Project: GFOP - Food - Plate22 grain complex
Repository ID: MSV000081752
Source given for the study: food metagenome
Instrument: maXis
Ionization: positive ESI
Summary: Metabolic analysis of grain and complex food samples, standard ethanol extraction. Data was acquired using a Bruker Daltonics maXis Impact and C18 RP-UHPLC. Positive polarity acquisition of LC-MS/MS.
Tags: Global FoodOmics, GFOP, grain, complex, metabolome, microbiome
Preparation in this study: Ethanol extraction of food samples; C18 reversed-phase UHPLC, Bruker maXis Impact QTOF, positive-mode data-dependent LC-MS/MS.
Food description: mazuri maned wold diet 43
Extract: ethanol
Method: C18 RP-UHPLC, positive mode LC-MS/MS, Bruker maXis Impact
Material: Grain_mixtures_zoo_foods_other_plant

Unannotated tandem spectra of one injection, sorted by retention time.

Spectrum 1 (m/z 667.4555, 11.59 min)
m/z (Th):
117.0899,313.2010,351.2262,371.2419,380.2446,389.2547,409.2713,409.7665,438.2898,438.7872,447.2953,467.3086,467.8247,496.3312,505.3346,525.3517,554.3815,563.3802,564.3779,583.3954,621.4211,667.4552
Int.:
1,2,2,1,2,2,2,1,4,1,3,2,1,2,2,2,1,3,1,1,2,100

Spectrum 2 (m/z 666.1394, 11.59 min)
m/z (Th):
99.0812,117.0927,175.1346,186.1252,313.2012,371.2440,380.2485,380.7472,389.2540,409.2687,438.2906,438.7977,447.2970,467.3110,467.8115,496.3291,496.8323,505.3348,525.3549,554.3694,563.3708,621.4191
Int.:
51,40,31,28,36,49,65,43,67,92,82,28,100,70,41,50,33,68,53,41,43,90

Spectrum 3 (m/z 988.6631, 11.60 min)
m/z (Th):
99.0822,117.0930,157.1216,159.1409,175.1337,273.1856,389.2540,447.2828,505.3369,563.3765,621.4198,679.4639,707.4578,737.4968,738.5137,765.4951,795.5482,853.5778,911.6422,969.6666,986.6898,988.6660
Int.:
5,5,9,4,8,5,5,5,10,6,8,7,5,7,5,4,8,8,5,4,10,100

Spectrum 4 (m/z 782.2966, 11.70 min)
m/z (Th):
117.0912,184.0719,371.2415,389.2530,435.2873,438.2934,454.9654,496.3313,525.3511,525.8681,554.3742,583.3975,612.4131,612.9133,670.4522,699.9802,728.4944,779.5346,779.8623,780.1998,780.5319,782.2902
Int.:
7,8,6,6,8,5,6,6,5,6,6,6,9,6,5,7,5,9,10,6,12,100

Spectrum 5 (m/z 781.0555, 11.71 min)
m/z (Th):
115.0788,117.0957,184.0753,186.1240,377.2501,380.2484,409.7719,435.2810,438.2844,467.3007,473.9710,493.3366,496.3315,513.0108,525.8479,532.0243,554.3705,641.4402,641.9415,670.4607,757.5074,779.5205
Int.:
29,30,36,60,34,38,29,29,44,41,31,29,76,37,31,30,83,49,35,46,36,100

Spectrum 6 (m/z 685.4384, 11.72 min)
m/z (Th):
609.4011,685.4384
Int.:
1,100

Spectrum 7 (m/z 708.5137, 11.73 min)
m/z (Th):
439.2075,440.2094,495.2677,496.2725,497.2746,551.3310,552.3320,553.3377,607.3922,608.3965,609.3959,610.4143,663.4553,664.4584,665.4636,686.8098,687.1412,705.4797,706.1294,706.4771,706.6851,708.5204
Int.:
10,6,63,24,4,91,34,7,100,47,10,2,92,46,10,2,2,2,1,5,2,2

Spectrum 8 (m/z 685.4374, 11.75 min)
m/z (Th):
685.4384
Int.:
100

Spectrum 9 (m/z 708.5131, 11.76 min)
m/z (Th):
383.1421,439.2049,440.2084,495.2675,496.2713,497.2740,551.3304,552.3347,553.3372,607.3934,608.3958,609.4012,610.4080,663.4554,664.4591,665.4618,666.4736,687.1385,687.4748,706.4825,708.5105
Int.:
1,13,3,77,22,4,97,38,8,100,47,8,1,91,46,10,1,1,1,1,3

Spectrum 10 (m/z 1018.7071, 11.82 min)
m/z (Th):
87.0441,117.0918,157.1055,157.1239,200.1255,505.3284,737.4997,738.5116,795.5337,970.6782,1015.7047,1016.0291,1016.2274,1016.3867,1016.7253,1018.7065
Int.:
3,3,3,3,3,2,2,2,3,2,3,2,2,3,4,100

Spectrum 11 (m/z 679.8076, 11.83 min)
m/z (Th):
117.0924,175.1332,313.2048,380.2488,380.7481,389.2515,409.2712,438.2918,438.7909,447.2987,467.3102,495.2662,496.2756,496.3277,505.3332,525.3519,551.3297,554.3766,563.3765,607.3907,608.3931,663.4548
Int.:
45,31,33,46,40,39,73,77,48,71,64,61,45,36,31,43,92,36,38,100,35,70

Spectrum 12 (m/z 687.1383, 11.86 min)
m/z (Th):
117.0920,331.2070,371.2407,380.2444,389.2536,409.2679,409.7631,438.2932,438.7910,447.2935,467.3089,467.8111,496.3297,496.8308,505.3376,525.3554,525.8561,563.3832,621.4201,679.4622,685.4391,687.1375
Int.:
1,1,1,1,2,3,1,3,2,3,3,1,2,1,2,1,1,1,2,3,40,100
